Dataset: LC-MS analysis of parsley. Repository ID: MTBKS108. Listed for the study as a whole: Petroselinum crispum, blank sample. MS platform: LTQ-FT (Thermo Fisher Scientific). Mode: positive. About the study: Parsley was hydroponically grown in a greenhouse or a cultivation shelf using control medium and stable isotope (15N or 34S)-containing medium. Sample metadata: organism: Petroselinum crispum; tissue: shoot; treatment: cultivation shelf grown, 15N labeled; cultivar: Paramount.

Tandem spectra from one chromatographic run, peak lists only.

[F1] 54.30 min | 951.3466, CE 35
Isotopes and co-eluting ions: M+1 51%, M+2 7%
high at m/z 519.1367 / 933.3221.
mid at m/z 271.2544.
low at m/z 932.2119 / 520.1689 / 915.4481 / 667.3006 / 702.3120 / 933.9614 / 889.2257.

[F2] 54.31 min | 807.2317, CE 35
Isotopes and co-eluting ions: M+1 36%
high at m/z 271.1606 / 519.1236.
low at m/z 559.3017 / 541.1927 / 313.1685.

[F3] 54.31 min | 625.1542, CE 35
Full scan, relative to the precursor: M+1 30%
high at m/z 287.0794 / 339.0952.
mid at m/z 329.1349 / 177.0231 / 607.3610.
low at m/z 395.2386 / 606.4940 / 321.1212 / 431.2729 / 487.2580.

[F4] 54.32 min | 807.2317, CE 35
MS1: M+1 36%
high at m/z 271.0880 / 519.1472.
mid at m/z 559.2766.
low at m/z 541.3143 / 789.3431 / 520.1797 / 433.2468.

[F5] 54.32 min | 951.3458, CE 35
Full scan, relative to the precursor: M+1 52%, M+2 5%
high at m/z 933.4148 / 519.1716.
mid at m/z 932.3902.
low at m/z 271.1696 / 685.5079 / 520.2032 / 433.0912 / 775.6279 / 914.7460 / 907.7696.

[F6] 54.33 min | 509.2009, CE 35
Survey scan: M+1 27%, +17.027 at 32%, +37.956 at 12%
high at m/z 343.1671 / 475.0886 / 491.3026.
mid at m/z 345.1540 / 463.3372 / 465.3708.
low at m/z 490.5571 / 261.1185 / 355.3894 / 419.4268.

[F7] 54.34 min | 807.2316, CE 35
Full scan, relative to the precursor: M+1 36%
high at m/z 271.0715 / 519.1456.
mid at m/z 559.2394.
low at m/z 789.3121 / 367.1347 / 541.2332 / 313.1965.

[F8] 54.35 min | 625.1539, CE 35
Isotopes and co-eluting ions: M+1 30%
high at m/z 287.0877 / 339.0881.
mid at m/z 329.0677 / 176.9906 / 607.3151.
low at m/z 395.2150 / 321.0895 / 606.6257 / 431.2465 / 413.2220.

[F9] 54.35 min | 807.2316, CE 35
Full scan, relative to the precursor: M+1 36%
high at m/z 271.0755 / 519.1430.
mid at m/z 559.2374.
low at m/z 541.3073 / 313.2207 / 789.3018 / 520.2978 / 367.1398 / 433.1540.

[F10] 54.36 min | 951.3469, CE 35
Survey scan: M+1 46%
high at m/z 933.4070 / 519.2399.
mid at m/z 932.8013 / 271.1543.
low at m/z 433.2127 / 915.3072 / 520.2326 / 685.5625 / 702.4158 / 924.4805.

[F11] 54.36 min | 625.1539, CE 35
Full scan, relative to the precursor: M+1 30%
high at m/z 287.0797 / 339.1486.
mid at m/z 329.1445 / 176.9824 / 607.1557.
low at m/z 395.1621 / 608.1389 / 330.2484 / 288.1511 / 413.1584.

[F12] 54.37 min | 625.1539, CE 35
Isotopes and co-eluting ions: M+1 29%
high at m/z 287.1277 / 339.1677.
mid at m/z 329.1236 / 177.0760 / 607.1085.
low at m/z 395.1888 / 321.1529 / 505.2452 / 589.3113 / 431.1550.

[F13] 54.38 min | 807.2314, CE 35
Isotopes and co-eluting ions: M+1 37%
high at m/z 271.0597 / 519.1612.
mid at m/z 559.3081.
low at m/z 789.0670 / 313.1678 / 367.1594 / 541.4018.

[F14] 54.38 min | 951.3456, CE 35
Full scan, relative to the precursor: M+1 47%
high at m/z 933.4077 / 519.1575.
mid at m/z 932.6631 / 271.0490.
low at m/z 685.3804 / 915.0253 / 313.1838 / 655.1757 / 910.3340 / 897.8128.

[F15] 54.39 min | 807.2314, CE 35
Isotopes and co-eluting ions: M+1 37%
high at m/z 271.1014 / 519.1332.
mid at m/z 559.2649.
low at m/z 520.2737 / 272.1927 / 789.4053 / 313.2282 / 560.2788 / 541.2456.

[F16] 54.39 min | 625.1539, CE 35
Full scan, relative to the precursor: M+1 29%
high at m/z 287.1155 / 339.0524.
mid at m/z 329.1289 / 177.0451 / 607.1669.
low at m/z 395.1786 / 608.2667 / 330.1725 / 321.0473 / 365.2450.

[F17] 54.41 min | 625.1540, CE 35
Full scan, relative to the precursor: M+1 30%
high at m/z 287.1010 / 339.0854.
mid at m/z 329.1888 / 177.0991 / 607.2607.
low at m/z 395.2035 / 589.0659 / 606.4818 / 321.1965 / 487.2399.

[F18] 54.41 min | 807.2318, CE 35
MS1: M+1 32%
high at m/z 271.0826 / 519.1463.
mid at m/z 559.3222.
low at m/z 541.4478 / 367.1600 / 433.0545.

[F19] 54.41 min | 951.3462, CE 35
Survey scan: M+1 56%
high at m/z 933.3332 / 519.2004.
mid at m/z 932.6862.
low at m/z 271.1413 / 685.5570 / 433.2398 / 667.4091 / 915.4952 / 520.2711 / 475.2444.

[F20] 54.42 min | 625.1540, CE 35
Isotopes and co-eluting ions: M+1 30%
high at m/z 287.0944 / 339.0854.
mid at m/z 329.1522 / 177.0068 / 607.1607.
low at m/z 395.1254 / 608.1949 / 330.0737 / 340.1393 / 321.0380.

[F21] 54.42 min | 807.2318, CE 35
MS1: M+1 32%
high at m/z 271.0424 / 519.1319.
mid at m/z 559.2772.
low at m/z 520.1183 / 272.1284 / 541.2863 / 433.1305 / 789.3344 / 560.2399 / 313.2084.

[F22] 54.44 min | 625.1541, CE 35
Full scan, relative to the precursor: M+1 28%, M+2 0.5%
high at m/z 287.0545 / 339.0765.
mid at m/z 329.1893 / 177.0946 / 607.1964.
low at m/z 395.2518 / 606.5268 / 487.3843 / 589.4183 / 413.3304.

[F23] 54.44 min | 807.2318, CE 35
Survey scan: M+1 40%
high at m/z 271.1356 / 519.1418.
mid at m/z 559.2740.
low at m/z 541.2895 / 313.1593 / 433.1168 / 367.1997 / 789.4162.

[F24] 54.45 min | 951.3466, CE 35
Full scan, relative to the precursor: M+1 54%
high at m/z 933.2178 / 519.2622.
mid at m/z 271.1542.
low at m/z 685.2401 / 641.2582 / 915.2188 / 520.1252 / 934.0120 / 786.3557 / 609.2828.

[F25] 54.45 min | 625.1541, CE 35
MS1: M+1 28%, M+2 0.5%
high at m/z 287.1287 / 339.0904.
mid at m/z 329.1198 / 607.1769 / 177.0116.
low at m/z 395.1475 / 608.1508 / 413.1424 / 321.0641 / 330.1608.

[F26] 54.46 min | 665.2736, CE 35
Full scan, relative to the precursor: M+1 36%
high at m/z 541.2726 / 647.2347.
mid at m/z 633.3275 / 615.3879 / 533.2922 / 285.1464.
low at m/z 509.3108 / 632.6166 / 627.5709 / 629.4157.

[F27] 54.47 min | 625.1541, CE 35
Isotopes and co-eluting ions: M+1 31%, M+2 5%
high at m/z 287.0968 / 339.0638.
mid at m/z 329.1711 / 177.0746 / 606.6776 / 607.3961.
low at m/z 395.2561 / 571.1752 / 321.0654 / 431.1893.

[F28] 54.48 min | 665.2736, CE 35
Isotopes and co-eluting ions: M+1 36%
high at m/z 541.2988 / 647.3935.
mid at m/z 540.4395 / 633.4521 / 509.0782.
low at m/z 615.0346 / 632.8281 / 285.1425 / 533.2891 / 615.6353.

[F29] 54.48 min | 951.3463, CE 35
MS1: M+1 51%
high at m/z 933.4099 / 519.1599.
mid at m/z 271.0621.
low at m/z 932.3361 / 520.1774 / 667.3571 / 625.3773 / 788.5441 / 908.2062 / 361.2412.

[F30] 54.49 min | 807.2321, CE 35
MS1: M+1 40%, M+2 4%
high at m/z 519.1763 / 271.0759.
mid at m/z 559.2857.
low at m/z 433.2483 / 789.3014 / 541.3033 / 367.2156 / 788.2697 / 501.2867 / 674.2532.

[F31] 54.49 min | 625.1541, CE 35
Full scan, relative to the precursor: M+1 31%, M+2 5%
high at m/z 287.0897 / 339.1049.
mid at m/z 329.0961 / 177.0254 / 607.2322.
low at m/z 395.2394 / 288.2070 / 321.0922 / 340.1362 / 608.3879.

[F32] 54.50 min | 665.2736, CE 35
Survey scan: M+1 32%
high at m/z 541.1343.
mid at m/z 647.2945 / 633.3677.
low at m/z 509.2280 / 646.6084 / 615.3223 / 285.1027 / 587.0667 / 614.3022 / 301.2227.

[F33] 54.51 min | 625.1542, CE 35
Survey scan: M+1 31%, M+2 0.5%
high at m/z 287.1047 / 339.0816.
mid at m/z 329.2090 / 177.0773 / 607.2402 / 395.2685 / 606.5110.
low at m/z 275.1792 / 321.1351 / 276.2444.

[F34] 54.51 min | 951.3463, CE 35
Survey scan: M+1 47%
high at m/z 933.3173 / 519.1544.
mid at m/z 271.0894.
low at m/z 685.5588 / 915.0301 / 891.3431 / 789.0167 / 433.1621 / 663.0778 / 886.8553.

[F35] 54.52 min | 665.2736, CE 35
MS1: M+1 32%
high at m/z 542.2172 / 648.3138 / 541.2484 / 647.3993 / 634.4485.
mid at m/z 616.4629 / 633.6268 / 615.7287 / 509.2343.
low at m/z 285.3325.

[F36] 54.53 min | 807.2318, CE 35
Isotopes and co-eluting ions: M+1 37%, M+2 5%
high at m/z 271.0768 / 519.1909.
mid at m/z 559.3595.
low at m/z 789.3467 / 433.1414 / 272.1168 / 475.2176 / 541.2305 / 501.0976 / 313.1028.

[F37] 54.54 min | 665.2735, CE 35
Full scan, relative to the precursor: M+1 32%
high at m/z 541.1518.
mid at m/z 540.1516 / 647.2753 / 646.5062.
low at m/z 633.3410 / 615.3354 / 509.3215 / 614.5620 / 632.0901 / 508.4185.

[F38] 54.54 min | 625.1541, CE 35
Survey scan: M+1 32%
high at m/z 339.0801 / 287.0758.
mid at m/z 329.1612 / 607.1884 / 176.9653 / 606.3315.
low at m/z 395.1892 / 275.2444 / 276.2320 / 319.2840.

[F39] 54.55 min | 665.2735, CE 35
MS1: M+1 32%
high at m/z 542.3123 / 648.4200 / 541.2906.
mid at m/z 634.3428 / 647.3771 / 616.1298 / 633.3320.
low at m/z 510.3054 / 301.2263 / 509.2318.

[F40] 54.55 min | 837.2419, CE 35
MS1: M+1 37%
high at m/z 549.1832 / 301.0816.
low at m/z 463.0938 / 286.1343 / 589.2592 / 258.1672 / 819.2066 / 505.3336 / 531.1970 / 751.2559.

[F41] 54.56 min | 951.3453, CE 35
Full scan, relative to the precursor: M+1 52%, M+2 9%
high at m/z 519.1904 / 933.4070.
mid at m/z 932.5844 / 271.0448.
low at m/z 914.8118 / 515.3965 / 685.4163 / 915.6070 / 802.4576 / 783.2809.

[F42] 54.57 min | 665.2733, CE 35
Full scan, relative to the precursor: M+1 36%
high at m/z 541.2173.
mid at m/z 540.3417 / 647.2913 / 615.3618.
low at m/z 646.3417 / 633.3036 / 509.3241 / 632.1389 / 614.3075 / 508.4498.

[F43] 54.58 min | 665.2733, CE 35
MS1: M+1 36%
high at m/z 541.1398 / 647.2473 / 542.2385 / 648.3741.
mid at m/z 616.3720 / 634.3918 / 633.2709 / 615.3070.
low at m/z 510.4783 / 509.4736.

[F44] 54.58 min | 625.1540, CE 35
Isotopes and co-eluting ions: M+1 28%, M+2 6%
high at m/z 287.0943 / 339.0643 / 606.3212.
mid at m/z 607.2184 / 177.0695 / 329.1851 / 275.2266 / 320.1768 / 588.4401 / 276.3098.

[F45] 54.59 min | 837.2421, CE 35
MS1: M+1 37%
high at m/z 549.1703 / 301.1093.
low at m/z 286.0845 / 463.2533 / 589.3366 / 258.1346 / 819.3304 / 505.2542 / 751.2764 / 531.2879.

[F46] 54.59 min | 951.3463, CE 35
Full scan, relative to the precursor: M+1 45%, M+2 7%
high at m/z 933.3864.
mid at m/z 519.2729 / 932.3566 / 919.5157 / 433.1817 / 271.0335 / 935.1967 / 789.2696.
low at m/z 703.4499 / 918.5824.

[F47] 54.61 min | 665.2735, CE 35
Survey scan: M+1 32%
high at m/z 541.2204.
mid at m/z 647.2889 / 540.3459 / 615.3652 / 633.3480.
low at m/z 646.2260 / 632.3632 / 509.3601 / 614.3993 / 301.1848.

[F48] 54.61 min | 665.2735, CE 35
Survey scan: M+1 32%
high at m/z 541.1992 / 648.3621 / 647.3970 / 542.1871.
mid at m/z 615.3508 / 616.3063 / 633.4028 / 634.4985.
low at m/z 510.2334 / 302.1068.

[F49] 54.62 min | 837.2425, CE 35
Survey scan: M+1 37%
high at m/z 301.1000 / 549.1583.
low at m/z 286.1554 / 463.1861 / 589.2928 / 258.0933 / 505.1999 / 531.1765 / 819.2530 / 751.3096.

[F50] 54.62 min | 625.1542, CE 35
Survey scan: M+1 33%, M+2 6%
high at m/z 606.3171 / 339.0436 / 287.0808.
mid at m/z 607.3116 / 275.1791 / 588.4248 / 276.2125 / 319.1545 / 320.2338 / 317.1487.

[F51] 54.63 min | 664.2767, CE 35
high at m/z 646.2740.
mid at m/z 645.1938 / 632.3528 / 539.7618 / 631.5801 / 619.9016 / 635.5288 / 423.4076.
low at m/z 614.5373 / 482.7384.

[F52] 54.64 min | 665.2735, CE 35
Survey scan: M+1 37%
high at m/z 541.2214 / 647.2778.
mid at m/z 540.2971 / 633.2742 / 615.3646 / 646.3013.
low at m/z 632.2924 / 509.1945 / 614.3650 / 523.3665.

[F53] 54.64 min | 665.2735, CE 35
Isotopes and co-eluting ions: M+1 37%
high at m/z 648.2768 / 542.2108 / 634.2534.
mid at m/z 541.1237 / 616.4009 / 647.2889 / 615.3758 / 633.3098.
low at m/z 509.2510 / 301.0583.

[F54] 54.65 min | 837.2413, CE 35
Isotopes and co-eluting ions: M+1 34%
high at m/z 301.1032 / 549.1421.
low at m/z 286.0832 / 463.1866 / 589.3003 / 505.2123 / 258.1447 / 819.3963 / 751.0836 / 531.1393.

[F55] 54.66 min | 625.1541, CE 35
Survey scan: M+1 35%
high at m/z 606.3511.
mid at m/z 275.1633 / 276.2429 / 339.1028 / 607.3613 / 588.3355 / 319.1523 / 287.2221 / 320.1522 / 317.0954.

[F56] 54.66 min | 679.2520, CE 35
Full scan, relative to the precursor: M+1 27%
high at m/z 647.2932.
low at m/z 661.3795 / 660.6351.

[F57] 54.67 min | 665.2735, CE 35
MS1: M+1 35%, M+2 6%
high at m/z 647.3291 / 541.2911 / 633.3781.
mid at m/z 615.2375.
low at m/z 540.2588 / 646.1871 / 509.2021 / 614.3442 / 301.0184 / 632.1855.

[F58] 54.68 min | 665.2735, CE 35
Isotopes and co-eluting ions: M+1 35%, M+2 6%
high at m/z 648.3989 / 542.1778 / 541.1989 / 634.3546.
mid at m/z 647.2863 / 633.4915 / 616.4847 / 615.5816.
low at m/z 509.2535 / 286.2103.

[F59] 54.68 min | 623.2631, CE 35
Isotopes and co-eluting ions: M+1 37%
high at m/z 605.4622 / 275.1900.
mid at m/z 319.1694 / 317.2082 / 587.3856 / 604.5366 / 301.1870 / 260.2516 / 229.1490 / 257.1155.

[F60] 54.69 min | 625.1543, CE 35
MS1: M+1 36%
high at m/z 606.3138.
mid at m/z 275.1722 / 276.1663 / 588.3163 / 607.2904 / 320.1333 / 317.1077 / 319.1428 / 318.2394 / 301.1412.

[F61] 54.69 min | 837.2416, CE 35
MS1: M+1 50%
high at m/z 549.1914 / 301.1116.
low at m/z 286.1612 / 463.2134 / 589.3759 / 819.3779 / 258.1595 / 505.1838 / 751.0854 / 343.2376.

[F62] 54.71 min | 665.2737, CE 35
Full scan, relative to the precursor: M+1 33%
high at m/z 541.2451 / 647.2963 / 633.2919.
mid at m/z 615.3221 / 646.3455 / 540.1752.
low at m/z 632.3998 / 509.3047 / 614.6688 / 533.1893.

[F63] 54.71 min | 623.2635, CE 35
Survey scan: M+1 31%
high at m/z 605.3679 / 275.1899 / 319.1767.
mid at m/z 317.1967 / 587.3751 / 604.5141 / 301.3175 / 229.0172 / 257.2501 / 260.2361.

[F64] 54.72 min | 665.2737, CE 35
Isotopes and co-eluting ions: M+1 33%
high at m/z 634.4333 / 648.3018 / 541.1967 / 633.3890 / 542.2990.
mid at m/z 615.4657 / 647.3160 / 616.3943.
low at m/z 285.1079 / 286.1071.

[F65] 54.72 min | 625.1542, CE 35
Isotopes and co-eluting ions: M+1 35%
high at m/z 606.3275.
mid at m/z 276.1860 / 275.2103 / 319.1341 / 607.3752 / 588.3347 / 320.1718 / 229.2019 / 317.1693 / 318.1511.

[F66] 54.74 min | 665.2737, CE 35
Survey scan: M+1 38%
high at m/z 633.3107 / 541.2338.
mid at m/z 647.4438 / 646.6611 / 615.2953.
low at m/z 285.1963 / 540.3618 / 301.0869 / 632.1529 / 522.8477.

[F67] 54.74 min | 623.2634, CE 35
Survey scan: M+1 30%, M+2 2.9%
high at m/z 605.3524 / 275.2019 / 319.2606.
mid at m/z 317.1916 / 587.3973 / 301.1505 / 604.3943 / 229.1027 / 260.0223 / 257.1843.

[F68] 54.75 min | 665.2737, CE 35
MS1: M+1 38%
high at m/z 634.3495 / 633.2975 / 648.3514.
mid at m/z 541.3856 / 647.2817 / 542.3493 / 616.3156.
low at m/z 615.3586 / 527.3569 / 528.2138.

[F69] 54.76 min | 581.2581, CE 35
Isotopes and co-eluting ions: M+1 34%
high at m/z 563.3682 / 435.3909.
mid at m/z 537.3192 / 405.0077 / 562.5563 / 243.1039 / 437.2234.
low at m/z 458.3433 / 373.0591 / 272.3155.

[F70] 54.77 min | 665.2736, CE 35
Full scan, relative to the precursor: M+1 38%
high at m/z 633.3337.
mid at m/z 541.1258 / 647.3264 / 615.2866.
low at m/z 646.4149 / 285.1785 / 533.2234 / 525.2524 / 495.3462 / 632.2315.

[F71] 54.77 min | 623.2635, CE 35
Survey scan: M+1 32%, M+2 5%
high at m/z 605.3361 / 275.1266.
mid at m/z 319.1078 / 317.1028 / 587.3765 / 301.1466 / 229.0947 / 604.3403 / 257.1011 / 260.2167.

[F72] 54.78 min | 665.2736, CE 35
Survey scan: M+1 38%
high at m/z 634.4156 / 633.3173.
mid at m/z 541.2371 / 542.3598 / 647.5110 / 648.4041 / 616.2991 / 615.3554.
low at m/z 286.1819 / 528.1654.

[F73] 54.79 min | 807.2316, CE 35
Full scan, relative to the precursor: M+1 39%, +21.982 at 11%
high at m/z 519.1526 / 271.1043.
mid at m/z 559.2827 / 289.2577.
low at m/z 433.1861 / 253.1698 / 789.3958 / 788.5132 / 775.5047.

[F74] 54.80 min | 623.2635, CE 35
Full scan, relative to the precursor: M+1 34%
high at m/z 605.3353 / 275.1889.
mid at m/z 317.1810 / 587.4055 / 319.2379 / 604.4453 / 301.1741 / 229.0665 / 260.1411 / 257.1528.

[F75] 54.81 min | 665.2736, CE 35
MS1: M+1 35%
high at m/z 633.3347.
mid at m/z 647.4309 / 541.2471.
low at m/z 615.4092 / 285.1385 / 527.3724 / 525.1077 / 632.3351 / 646.2589 / 493.3533.

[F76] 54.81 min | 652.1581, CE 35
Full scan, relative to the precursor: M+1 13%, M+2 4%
high at m/z 271.0681 / 519.2030.
low at m/z 272.0752 / 520.2130 / 565.1449 / 433.1517 / 633.2955 / 475.1803 / 566.1829 / 403.1624.

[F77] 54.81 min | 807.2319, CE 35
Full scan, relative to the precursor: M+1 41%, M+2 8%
high at m/z 519.1484 / 271.1501.
mid at m/z 289.1220 / 559.2840.
low at m/z 253.0384 / 433.2281 / 475.1020 / 789.4367 / 788.3996 / 501.2834.

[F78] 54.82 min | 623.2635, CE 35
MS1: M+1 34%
high at m/z 605.3038 / 275.1752 / 319.1741.
mid at m/z 317.1143 / 606.2892 / 587.3739 / 301.1187 / 257.1628 / 229.0901 / 260.2180.

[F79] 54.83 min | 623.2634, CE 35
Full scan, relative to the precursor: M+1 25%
high at m/z 605.3577 / 275.1861.
mid at m/z 319.1668 / 317.1765 / 587.4232 / 604.5197 / 301.2431 / 257.0457 / 244.1552 / 229.1057.

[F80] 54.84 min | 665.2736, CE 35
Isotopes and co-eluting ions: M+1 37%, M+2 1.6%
high at m/z 633.3469.
mid at m/z 632.7076.
low at m/z 647.3186 / 541.2925 / 615.2138 / 646.6811 / 527.3782 / 525.3484 / 301.2184 / 495.3023.

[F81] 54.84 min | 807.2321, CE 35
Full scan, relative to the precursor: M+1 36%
high at m/z 271.0744 / 519.1564.
mid at m/z 289.1729 / 559.3733.
low at m/z 253.1394 / 433.1066 / 789.3526 / 763.3560 / 501.2263 / 475.2639.

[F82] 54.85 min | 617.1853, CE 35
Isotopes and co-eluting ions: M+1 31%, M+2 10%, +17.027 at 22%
high at m/z 599.4449 / 598.4448 / 573.3819.
mid at m/z 572.4403 / 526.3901 / 483.3203 / 554.4063.
low at m/z 527.2885 / 462.3335 / 464.7750.

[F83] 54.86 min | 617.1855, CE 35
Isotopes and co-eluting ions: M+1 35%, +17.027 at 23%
high at m/z 599.3196.
mid at m/z 598.5250 / 608.2148 / 581.4755 / 573.4998 / 572.3388 / 493.3416.
low at m/z 437.2018 / 563.1345 / 530.9115.

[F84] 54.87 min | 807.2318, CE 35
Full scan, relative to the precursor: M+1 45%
high at m/z 271.0889 / 519.1341.
mid at m/z 289.1725 / 559.3733.
low at m/z 253.0687 / 433.1885 / 789.2285 / 313.2787 / 475.1992 / 235.1652.

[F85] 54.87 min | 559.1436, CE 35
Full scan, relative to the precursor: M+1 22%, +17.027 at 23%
high at m/z 540.7856 / 541.5633 / 523.2770.
mid at m/z 515.4575 / 311.1500 / 514.7752 / 393.3453 / 473.4503 / 329.0105 / 468.0679.

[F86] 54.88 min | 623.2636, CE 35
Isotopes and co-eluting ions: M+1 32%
high at m/z 605.3966 / 275.2420.
mid at m/z 319.1780 / 317.1560 / 587.3523 / 604.4926 / 301.1331 / 229.1220 / 257.1664 / 260.1355.

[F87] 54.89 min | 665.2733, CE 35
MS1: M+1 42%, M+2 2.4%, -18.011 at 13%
high at m/z 633.3765.
mid at m/z 632.7695 / 301.1869 / 647.3216.
low at m/z 541.1689 / 527.3985 / 525.3782 / 615.2729 / 463.1975 / 495.3558.

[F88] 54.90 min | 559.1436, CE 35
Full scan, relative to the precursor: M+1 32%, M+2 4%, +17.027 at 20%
high at m/z 541.3333 / 515.2471 / 523.2833 / 311.2779.
mid at m/z 540.6122 / 487.1015 / 329.0536 / 549.5540 / 525.4133 / 379.1356.

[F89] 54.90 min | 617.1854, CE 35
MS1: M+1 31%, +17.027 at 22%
high at m/z 599.3668 / 598.4284.
mid at m/z 572.4565 / 573.3499 / 581.4320 / 423.2747 / 555.4176 / 588.5549 / 591.5308 / 437.3148.

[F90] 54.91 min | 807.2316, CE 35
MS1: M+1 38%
high at m/z 271.1447 / 519.1603.
mid at m/z 289.1915 / 559.2999.
low at m/z 253.1557 / 433.1746 / 789.4070 / 721.0920 / 475.2869.

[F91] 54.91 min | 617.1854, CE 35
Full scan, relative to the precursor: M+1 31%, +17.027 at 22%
high at m/z 599.5588 / 600.4724.
mid at m/z 573.2733 / 471.3076 / 483.0612 / 470.3203 / 543.3481 / 453.3258 / 538.1909 / 581.4248.

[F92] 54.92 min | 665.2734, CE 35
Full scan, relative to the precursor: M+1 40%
high at m/z 633.2849.
mid at m/z 301.1163 / 647.3648.
low at m/z 615.3895 / 646.6124 / 527.3114 / 525.2610 / 587.3384 / 632.1472 / 271.2224.

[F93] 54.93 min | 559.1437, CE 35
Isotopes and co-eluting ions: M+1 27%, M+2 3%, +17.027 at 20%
high at m/z 541.3183.
mid at m/z 540.3397 / 515.3161 / 311.2297 / 487.2209 / 523.2714 / 292.9399.
low at m/z 549.2971 / 271.1293 / 395.1951.

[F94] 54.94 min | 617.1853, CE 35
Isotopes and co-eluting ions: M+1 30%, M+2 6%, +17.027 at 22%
high at m/z 599.3737.
mid at m/z 598.3401 / 572.2979.
low at m/z 581.3079 / 573.5555 / 462.4738 / 541.2305 / 428.4231 / 450.9608 / 571.3283.

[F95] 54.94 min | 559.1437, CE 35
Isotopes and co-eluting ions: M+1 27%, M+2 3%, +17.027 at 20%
high at m/z 515.3700 / 541.2813.
mid at m/z 542.3750 / 311.2164 / 255.2802 / 414.3679 / 530.0852 / 427.9757 / 442.0831 / 537.7941.

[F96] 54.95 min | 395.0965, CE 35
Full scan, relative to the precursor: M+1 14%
high at m/z 146.9699.
low at m/z 291.1506 / 377.1606 / 165.0011 / 119.0622 / 126.9439 / 231.0102.

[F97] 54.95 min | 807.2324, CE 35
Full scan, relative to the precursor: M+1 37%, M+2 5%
high at m/z 519.1261 / 271.1458.
mid at m/z 289.1490 / 559.3098.
low at m/z 253.0721 / 433.1735 / 501.2746 / 475.1299 / 235.0651 / 721.1863.

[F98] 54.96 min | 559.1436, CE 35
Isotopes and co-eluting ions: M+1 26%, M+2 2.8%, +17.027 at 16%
high at m/z 541.3322 / 540.4698.
mid at m/z 311.3222 / 515.3811 / 523.2984 / 310.6782 / 217.1232 / 379.3883 / 345.1627 / 395.3747.

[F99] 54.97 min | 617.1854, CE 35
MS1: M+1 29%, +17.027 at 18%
high at m/z 599.3547 / 598.3605.
mid at m/z 395.1937 / 423.2625 / 449.1564 / 534.2195 / 572.7126 / 453.1823 / 452.2703 / 455.2068.

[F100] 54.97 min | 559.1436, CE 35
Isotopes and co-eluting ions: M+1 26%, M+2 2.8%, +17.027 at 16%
high at m/z 541.1916 / 311.2324 / 542.3821.
mid at m/z 513.4326 / 351.1359 / 340.2686 / 395.3367 / 501.3337 / 514.9518 / 490.3477.
